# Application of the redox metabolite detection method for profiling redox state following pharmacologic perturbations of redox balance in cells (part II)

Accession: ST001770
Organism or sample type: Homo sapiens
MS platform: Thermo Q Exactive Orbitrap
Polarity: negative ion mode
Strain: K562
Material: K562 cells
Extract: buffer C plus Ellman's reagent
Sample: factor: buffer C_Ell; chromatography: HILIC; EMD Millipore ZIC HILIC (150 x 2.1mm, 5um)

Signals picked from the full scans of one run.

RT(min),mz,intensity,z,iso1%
12.24,212.989,1.5e5,-,-
12.24,142.015,1.1e5,-,-
12.24,844.944,8.0e4,-,-
12.28,259.023,2.1e5,-,-
12.28,310.969,1.5e5,-,-
12.28,678.989,1.4e5,-,-
12.28,118.005,8.9e4,-,-
12.28,463.005,8.5e4,-,-
12.31,154.015,9.0e5,1,8
12.31,124.017,2.6e5,-,-
12.31,205.035,8.6e4,-,-
12.31,213.002,8.6e4,-,-
12.31,123.009,8.2e4,-,-
12.31,414.972,6.9e4,-,-
12.31,170.997,6.5e4,-,-
12.31,166.044,6.4e4,-,-
12.31,137.025,6.1e4,-,-
12.33,360.971,4.8e5,-,-
12.35,604.071,6.4e5,1,18
12.35,286.920,1.6e5,-,-
12.35,191.013,1.5e5,-,-
12.35,207.015,1.5e5,-,-
12.35,198.004,1.4e5,-,-
12.35,163.025,1.2e5,-,-
12.35,700.971,1.1e5,-,-
12.35,297.883,9.5e4,-,-
12.35,406.993,8.2e4,1,10
12.35,145.051,6.6e4,-,-
12.35,365.037,6.0e4,-,-
12.35,288.918,6.0e4,-,-
12.37,301.532,8.1e4,2,22
12.39,89.024,6.3e5,-,-
12.39,503.945,3.0e5,-,-
12.39,504.946,1.7e5,-,-
12.39,125.025,1.5e5,-,-
12.39,537.935,8.5e4,-,-
12.39,252.469,8.1e4,-,-
12.39,602.923,7.3e4,-,-
12.39,174.947,6.1e4,-,-
12.39,136.040,6.0e4,-,-
12.42,251.470,5.0e5,2,25
12.42,108.004,2.8e5,-,-
12.42,843.960,8.4e4,-,-
12.42,821.979,7.0e4,-,-
12.44,601.937,1.3e5,-,-
12.46,369.000,5.4e5,1,11
12.46,402.012,3.4e5,-,-
12.46,402.046,9.6e4,1,16
12.50,197.977,3.4e5,-,-
12.50,131.083,2.8e5,-,-
12.50,304.079,1.9e5,1,12
12.50,503.961,1.9e5,-,-
12.50,176.936,1.2e5,-,-
12.50,118.952,1.1e5,-,-
12.50,251.042,7.6e4,-,-
12.53,121.030,8.6e5,-,-
12.53,239.140,6.9e4,-,-
12.53,245.039,6.5e4,-,-
12.57,460.901,3.9e5,-,-
12.57,244.997,2.0e5,-,-
12.57,310.979,8.5e4,-,-
12.57,122.968,8.0e4,-,-
12.57,155.108,6.9e4,-,-
12.60,458.949,2.0e5,1,3
12.60,93.035,1.6e5,-,-
12.60,235.122,1.4e5,-,-
12.60,239.060,1.1e5,-,-
12.60,256.237,7.8e4,-,-
12.60,318.949,5.9e4,-,-
12.60,581.948,5.9e4,-,-
12.64,73.030,5.3e5,-,-
12.64,117.019,3.2e5,-,-
12.64,154.003,2.1e5,-,-
12.64,459.906,1.9e5,-,-
12.64,247.010,1.3e5,-,-
12.64,390.982,1.1e5,-,-
12.64,360.003,5.9e4,-,-
12.68,422.088,5.4e5,1,16
12.68,198.062,5.1e5,-,-
12.68,200.994,2.9e5,-,-
12.68,399.011,1.7e5,1,3
12.68,197.952,1.5e5,-,-
12.68,220.972,1.5e5,-,-
12.68,94.993,1.2e5,-,-
12.68,480.931,1.1e5,-,-
12.68,234.159,1.1e5,-,-
12.68,235.171,1.0e5,-,-
12.68,461.904,9.6e4,-,-
12.68,333.910,8.9e4,-,-
12.71,458.903,9.6e5,-,-
12.71,107.991,9.4e5,-,-
12.71,129.019,7.3e5,-,-
12.71,197.913,4.2e5,-,-
12.71,197.960,3.4e5,-,-
12.71,437.905,1.5e5,-,-
12.71,395.969,1.5e5,-,-
12.71,226.018,1.1e5,-,-
12.71,257.981,1.0e5,-,-
12.75,317.946,9.0e5,-,-
12.75,135.986,6.2e5,-,-
12.75,136.994,5.2e5,-,-
12.75,138.986,3.5e5,-,-
12.75,167.989,3.2e5,-,-
12.75,317.937,1.5e5,-,-
12.75,253.944,1.4e5,-,-
12.75,223.028,1.3e5,-,-
12.75,411.996,1.2e5,1,7
12.75,314.906,1.1e5,-,-
12.75,290.968,9.8e4,-,-
12.75,390.982,9.7e4,-,-
12.79,213.982,9.4e5,-,-
12.79,198.003,6.3e5,-,-
12.79,153.990,5.0e5,-,-
12.79,197.969,4.6e5,-,-
12.79,98.490,4.2e5,-,-
12.79,198.011,4.0e5,-,-
12.79,538.922,2.2e5,1,6
12.79,168.984,2.1e5,-,-
12.79,639.941,1.8e5,1,66
12.79,233.155,1.6e5,-,-
12.79,396.962,1.2e5,-,-
12.79,308.058,1.1e5,-,-
12.79,336.888,1.1e5,-,-
12.79,409.076,1.0e5,-,-
12.79,364.992,9.3e4,-,-
12.79,429.022,8.6e4,-,-
12.82,169.992,7.3e5,-,-
12.82,80.965,3.2e5,-,-
12.82,198.018,2.8e5,-,-
12.82,154.994,2.1e5,-,-
12.82,440.945,1.9e5,1,10
12.82,415.924,1.0e5,-,-
12.86,84.009,1.5e5,-,-
12.86,371.067,1.0e5,-,-
12.86,251.962,1.0e5,-,-
12.86,256.236,8.4e4,-,-
12.86,456.910,8.4e4,-,-
12.86,462.927,7.6e4,-,-
12.86,293.937,7.5e4,-,-
12.86,221.964,7.4e4,-,-
12.86,323.029,7.1e4,-,-
12.86,281.969,6.8e4,-,-
12.86,578.909,6.5e4,-,-
12.86,319.941,6.0e4,-,-
12.89,91.022,1.0e6,-,-
12.89,197.955,2.8e5,-,-
12.89,337.042,1.9e5,1,6
12.89,227.202,1.5e5,-,-
12.89,135.045,8.9e4,-,-
12.89,235.943,7.3e4,-,-
12.89,434.927,6.5e4,-,-
12.91,259.961,2.3e5,-,-
12.93,339.928,1.4e5,-,-
12.93,198.062,1.2e5,-,-
12.93,176.936,1.2e5,-,-
12.93,74.991,9.8e4,-,-
12.93,325.933,7.0e4,-,-
12.93,310.979,6.6e4,-,-
12.93,257.966,6.5e4,-,-
12.97,87.045,2.0e5,-,-
12.97,286.920,1.8e5,-,-
12.97,226.018,1.0e5,-,-
12.97,161.046,9.4e4,-,-
12.97,143.072,7.7e4,-,-
12.97,75.045,7.5e4,-,-
12.97,102.056,7.4e4,-,-
12.97,392.048,7.3e4,-,-
13.00,116.983,6.5e5,-,-
13.00,275.018,8.5e4,-,-
13.00,720.972,7.7e4,-,-
13.00,122.025,6.2e4,-,-
13.04,601.011,3.6e5,1,19
13.04,125.024,1.9e5,-,-
13.04,402.996,1.5e5,1,12
13.04,698.991,1.4e5,-,-
13.04,622.994,1.3e5,1,25
13.04,113.024,9.9e4,-,-
13.04,112.988,9.3e4,-,-
13.04,187.098,7.0e4,-,-
13.04,288.918,6.8e4,-,-
13.04,116.072,6.2e4,-,-
13.04,289.010,5.9e4,-,-
13.08,172.025,2.7e5,-,-
13.11,78.959,2.8e5,-,-
13.11,168.991,6.6e4,-,-
13.13,386.034,1.1e5,1,12
13.15,361.042,4.7e5,1,11
13.15,543.951,4.3e5,1,35
13.15,663.926,6.4e4,-,-
13.17,442.018,2.1e5,1,18
13.18,271.473,1.9e5,2,24
13.18,543.968,1.6e5,-,-
13.18,240.054,1.4e5,-,-
13.18,134.047,1.3e5,-,-
13.18,641.945,1.1e5,-,-
13.18,185.112,1.1e5,-,-
13.18,349.042,1.1e5,-,-
13.18,565.935,8.6e4,-,-
13.22,91.022,8.9e5,1,3
13.22,559.932,1.7e5,1,12
13.22,194.947,1.1e5,-,-
13.22,88.004,1.0e5,-,-
13.22,581.914,6.8e4,-,-
13.26,118.952,1.3e5,-,-
13.26,75.009,1.2e5,-,-
13.26,192.920,8.3e4,-,-
13.26,152.927,7.7e4,-,-
13.26,220.900,7.5e4,-,-
13.26,228.932,7.3e4,-,-
13.29,122.968,1.5e5,-,-
13.29,158.944,1.5e5,-,-
13.29,367.053,8.1e4,-,-
13.29,222.915,7.6e4,-,-
13.31,295.886,1.1e5,-,-
13.33,189.004,7.8e5,1,8
13.33,198.004,7.1e5,1,8
13.33,260.893,7.1e4,-,-
13.35,224.916,1.2e5,-,-
13.37,156.943,1.3e5,-,-
13.37,198.918,6.8e4,-,-
13.40,121.030,9.1e5,-,-
13.40,153.067,2.2e5,-,-
13.44,73.030,3.8e5,-,-
13.48,96.970,1.0e6,-,-
13.48,385.017,1.1e5,-,-
13.51,327.032,9.2e4,-,-
13.51,291.055,7.2e4,-,-
13.51,142.999,6.2e4,-,-
13.53,287.039,1.2e5,-,-
13.55,347.026,4.3e5,1,11
13.55,166.023,2.3e5,-,-
13.55,313.186,2.2e5,1,11
13.55,187.966,1.8e5,-,-
13.55,133.014,1.7e5,-,-
13.55,185.091,1.5e5,-,-
13.55,135.971,1.5e5,-,-
13.55,297.883,7.7e4,-,-
13.55,143.976,7.1e4,-,-
13.55,188.020,6.8e4,-,-
13.59,91.022,8.1e5,-,-
13.59,89.024,4.8e5,-,-
13.59,265.057,3.4e5,1,7
13.59,110.025,1.4e5,-,-
13.59,76.970,1.3e5,-,-
13.59,219.067,1.0e5,-,-
13.59,153.113,6.8e4,-,-
13.59,251.063,6.5e4,-,-
13.59,241.218,5.9e4,-,-
13.62,462.004,1.7e5,1,19
13.62,343.049,1.3e5,1,20
13.62,285.038,7.5e4,-,-
13.62,168.013,6.6e4,-,-
13.66,240.052,6.1e5,1,13
13.66,111.009,4.9e5,-,-
13.66,440.022,3.0e5,1,15
13.66,216.052,2.2e5,-,-
13.66,159.528,2.1e5,-,-
13.66,229.959,2.1e5,1,8
13.66,264.952,1.4e5,-,-
13.66,663.117,1.4e5,1,28
13.66,146.046,9.5e4,-,-
13.66,337.042,7.8e4,-,-
13.66,559.984,7.5e4,-,-
13.66,685.101,6.7e4,1,19
13.66,284.042,6.4e4,-,-
13.66,172.062,6.3e4,-,-
13.68,342.045,1.0e6,-,-
13.68,386.009,8.8e4,-,-
13.68,483.986,7.9e4,1,17
13.68,358.010,7.1e4,-,-
13.69,364.027,2.5e5,1,16
13.69,122.033,8.0e4,-,-
13.69,177.092,7.6e4,-,-
13.73,127.004,1.7e5,-,-
13.73,223.088,6.3e4,-,-
13.82,228.932,6.1e4,-,-
13.84,188.940,1.3e5,-,-
13.84,222.915,7.7e4,-,-
13.88,131.083,7.5e5,-,-
13.88,112.988,6.5e4,-,-
13.90,341.193,8.0e4,1,19
13.91,91.022,8.9e5,-,-
13.91,293.064,4.9e5,1,6
13.91,235.079,2.7e5,1,7
13.91,315.046,1.6e5,-,-
13.91,301.051,1.3e5,-,-
13.91,391.041,8.4e4,-,-
13.93,231.948,6.4e4,-,-
13.95,295.034,7.7e4,-,-
13.95,279.069,6.2e4,-,-
13.97,489.158,1.2e5,1,17
13.99,163.025,5.9e4,-,-
14.00,271.081,3.6e5,-,-
14.02,641.291,1.5e5,-,-
14.02,188.020,8.7e4,-,-
14.02,177.029,6.7e4,-,-
14.02,581.259,6.1e4,-,-
14.06,121.030,7.8e5,-,-
14.06,619.308,5.8e5,-,-
14.06,89.024,5.0e5,-,-
14.06,445.194,3.6e5,1,19
14.06,385.163,1.5e5,-,-
14.06,127.999,1.2e5,-,-
14.06,815.403,1.0e5,-,-
14.06,384.193,8.8e4,-,-
14.09,145.014,2.5e5,-,-
14.09,175.108,1.8e5,-,-
14.09,891.539,1.8e5,1,37
14.09,131.077,8.0e4,-,-
14.09,294.180,7.4e4,-,-
14.09,190.036,7.3e4,-,-
14.13,115.076,4.8e5,-,-
14.13,173.097,4.2e5,-,-
14.13,717.426,3.6e5,1,28
14.13,967.534,1.2e5,-,-
14.13,170.997,1.0e5,-,-
14.13,870.560,9.1e4,-,-
14.13,755.375,8.5e4,-,-
14.13,913.520,7.9e4,-,-
14.13,77.274,7.8e4,-,-
14.13,131.088,6.8e4,-,-
14.13,173.090,6.2e4,-,-
14.15,433.175,8.8e4,-,-
14.15,383.194,6.3e4,-,-
14.17,237.125,4.5e5,1,15
14.17,229.062,2.0e5,-,-
14.17,115.004,2.0e5,-,-
14.17,105.019,1.3e5,-,-
14.17,239.140,1.2e5,-,-
14.17,171.103,1.0e5,-,-
14.17,112.988,1.0e5,-,-
14.17,294.135,8.0e4,-,-
14.17,129.056,7.8e4,-,-
14.20,174.102,7.5e5,1,7
14.20,173.098,3.2e5,-,-
14.20,235.122,3.0e5,1,16
14.20,183.113,2.9e5,-,-
14.20,169.098,2.9e5,1,7
14.20,543.312,2.8e5,1,21
14.20,523.333,1.8e5,1,15
14.20,869.558,1.7e5,-,-
14.20,559.277,1.6e5,-,-
14.20,173.094,1.5e5,-,-
14.20,739.407,1.2e5,-,-
14.20,115.040,1.1e5,-,-
14.20,566.297,1.0e5,-,-
14.20,161.009,9.0e4,-,-
14.20,98.025,8.8e4,-,-
14.20,132.080,8.5e4,-,-
14.20,761.391,8.1e4,-,-
14.20,92.022,6.7e4,-,-
14.20,131.078,6.6e4,-,-
14.24,143.108,7.0e5,-,-
14.24,154.062,2.7e5,1,7
14.24,117.019,2.4e5,-,-
14.24,173.115,1.4e5,-,-
14.24,93.035,1.1e5,-,-
14.24,557.306,9.8e4,-,-
14.24,989.515,6.8e4,-,-
14.24,733.392,6.7e4,-,-
14.24,118.005,6.3e4,-,-
14.24,83.014,5.9e4,-,-
14.24,96.978,5.9e4,-,-
14.26,620.311,1.4e5,-,-
14.27,565.294,3.5e5,-,-
14.27,370.203,3.3e5,1,10
14.27,293.176,3.0e5,-,-
14.27,205.160,8.6e4,-,-
14.27,421.227,8.0e4,-,-
14.27,369.188,7.9e4,-,-
14.27,531.336,7.4e4,1,32
14.31,251.094,1.4e5,-,-
14.35,663.272,7.0e4,-,-
14.38,467.176,1.4e5,1,13
14.38,407.145,8.3e4,-,-
14.38,213.085,7.6e4,-,-
14.38,587.276,6.2e4,1,31
14.42,178.060,3.7e5,-,-
14.42,391.181,2.7e5,1,14
14.42,489.158,1.3e5,1,12
14.45,128.035,1.0e6,-,-
14.45,89.024,4.8e5,-,-
14.45,172.958,1.4e5,-,-
14.49,91.022,8.7e5,-,-
14.49,235.079,2.6e5,-,-
14.49,301.051,1.6e5,-,-
14.49,295.034,7.8e4,-,-
14.53,315.046,1.4e5,1,12
14.53,279.069,8.9e4,-,-
14.53,391.041,6.1e4,-,-
14.56,360.971,5.9e4,-,-
14.58,337.028,7.2e4,-,-
14.60,94.981,9.9e5,-,-
14.60,78.959,1.5e5,-,-
14.64,213.982,2.7e5,1,8
14.67,128.035,1.0e6,-,-
14.67,143.108,6.3e5,-,-
14.67,187.120,1.5e5,-,-
14.75,216.929,9.1e4,-,-
14.86,90.971,2.7e5,-,-
